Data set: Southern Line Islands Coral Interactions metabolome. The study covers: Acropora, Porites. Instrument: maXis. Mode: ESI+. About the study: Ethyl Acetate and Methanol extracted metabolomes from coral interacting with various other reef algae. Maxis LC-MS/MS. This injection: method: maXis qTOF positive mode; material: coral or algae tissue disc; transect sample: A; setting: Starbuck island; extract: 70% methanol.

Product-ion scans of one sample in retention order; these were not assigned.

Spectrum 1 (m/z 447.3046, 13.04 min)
mz | 139.075 | 174.936 | 190.994 | 277.141 | 291.219 | 389.290 | 391.213 | 445.277 | 445.352 | 445.763
I | 415 | 289 | 311 | 311 | 306 | 311 | 289 | 628 | 999 | 295

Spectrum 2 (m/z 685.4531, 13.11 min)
mz | 160.971 | 180.106 | 185.022 | 218.924 | 226.954 | 259.143 | 326.874 | 473.300 | 500.023 | 683.618
I | 532 | 513 | 568 | 568 | 999 | 532 | 568 | 495 | 495 | 504

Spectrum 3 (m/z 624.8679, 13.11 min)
mz | 158.966 | 216.922 | 218.918 | 226.952 | 239.043 | 359.254 | 621.182 | 621.422 | 622.420 | 623.352
I | 224 | 728 | 303 | 999 | 193 | 212 | 193 | 212 | 531 | 201

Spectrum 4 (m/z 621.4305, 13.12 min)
mz | 158.967 | 216.921 | 226.951 | 249.139 | 420.873 | 508.331 | 568.602 | 575.356 | 619.410 | 619.848
I | 242 | 242 | 999 | 242 | 262 | 252 | 292 | 272 | 519 | 252

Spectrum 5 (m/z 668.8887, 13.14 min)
mz | 158.962 | 161.173 | 226.951 | 242.928 | 362.930 | 430.912 | 498.896 | 566.878 | 665.443 | 666.779
I | 179 | 99 | 999 | 88 | 182 | 246 | 116 | 101 | 120 | 86

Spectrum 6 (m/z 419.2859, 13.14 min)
mz | 158.963 | 243.150 | 245.153 | 249.177 | 261.146 | 317.170 | 359.216 | 400.318 | 417.244 | 417.277
I | 457 | 320 | 287 | 300 | 313 | 294 | 405 | 313 | 999 | 379

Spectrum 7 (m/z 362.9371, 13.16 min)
mz | 59.990 | 90.975 | 122.101 | 123.119 | 158.963 | 226.956 | 306.218 | 316.249 | 361.188 | 361.218
I | 105 | 136 | 124 | 103 | 999 | 251 | 99 | 99 | 89 | 85

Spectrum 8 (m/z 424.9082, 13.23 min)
mz | 86.977 | 121.100 | 123.082 | 155.018 | 220.934 | 283.053 | 288.922 | 332.215 | 386.832 | 423.217
I | 123 | 135 | 137 | 209 | 999 | 140 | 300 | 146 | 146 | 172

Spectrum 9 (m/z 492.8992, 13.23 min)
mz | 163.077 | 214.162 | 214.922 | 220.936 | 288.920 | 343.297 | 429.294 | 481.271 | 482.262 | 491.301
I | 327 | 320 | 468 | 916 | 999 | 327 | 327 | 314 | 365 | 596

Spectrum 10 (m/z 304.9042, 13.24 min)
mz | 150.028 | 158.927 | 191.068 | 212.234 | 235.860 | 238.917 | 244.932 | 265.085 | 274.108 | 303.163
I | 999 | 722 | 830 | 676 | 860 | 738 | 738 | 738 | 753 | 799

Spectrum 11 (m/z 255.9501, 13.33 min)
mz | 140.918 | 158.927 | 182.917 | 186.922 | 188.922 | 214.917 | 215.039 | 232.927 | 236.916 | 236.940
I | 999 | 583 | 486 | 681 | 486 | 742 | 477 | 690 | 451 | 469

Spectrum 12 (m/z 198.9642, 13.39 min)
mz | 120.958 | 122.946 | 132.908 | 138.951 | 138.967 | 156.970 | 157.955 | 160.172 | 168.923 | 171.981
I | 395 | 316 | 345 | 575 | 374 | 999 | 338 | 359 | 331 | 402

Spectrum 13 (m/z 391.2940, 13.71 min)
mz | 109.031 | 134.086 | 149.022 | 166.095 | 208.925 | 220.871 | 279.142 | 306.877 | 343.190 | 389.286
I | 532 | 541 | 999 | 339 | 376 | 358 | 367 | 367 | 367 | 376

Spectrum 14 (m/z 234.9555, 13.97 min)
mz | 111.973 | 136.920 | 143.950 | 159.055 | 170.905 | 183.913 | 205.904 | 209.947 | 213.917 | 217.122
I | 410 | 999 | 437 | 535 | 455 | 794 | 437 | 419 | 455 | 428
